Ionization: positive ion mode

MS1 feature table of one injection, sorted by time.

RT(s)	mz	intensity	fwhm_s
777	160.987	4.1e0	5
778	149.023	9.1e0	3
778	153.983	8.1e0	4
778	114.014	7.1e0	6
779	101.010	1.1e1	8
779	128.960	1.1e1	6
779	100.959	6.1e0	8
779	163.995	3.0e0	3
779	115.968	2.8e1	10
779	125.970	1.6e1	5
780	137.963	1.1e1	4
780	408.370	8.1e0	3
780	158.963	2.9e1	2
780	167.984	7.6e0	3
781	102.039	7.1e0	5
781	152.978	2.0e0	6
781	101.509	1.1e1	15
781	146.985	5.1e0	4
781	297.264	3.0e0	2
782	243.891	3.0e1	17
782	113.968	3.1e1	10
782	340.359	8.1e0	5
783	140.999	3.5e1	29
783	128.953	1.7e1	6
783	100.015	1.3e1	4
783	363.835	5.1e0	3
783	159.967	4.1e0	4
783	276.872	3.0e0	4
783	158.968	3.2e1	5
783	101.071	1.1e1	6
784	509.296	1.1e1	9
784	149.022	7.3e0	4
785	113.962	1.9e1	7
785	145.958	1.9e1	4
786	102.127	8.1e0	6
786	112.079	4.1e0	7
786	130.006	3.0e0	4
786	158.964	3.5e1	6
787	126.969	4.1e0	5
787	114.015	1.0e1	5
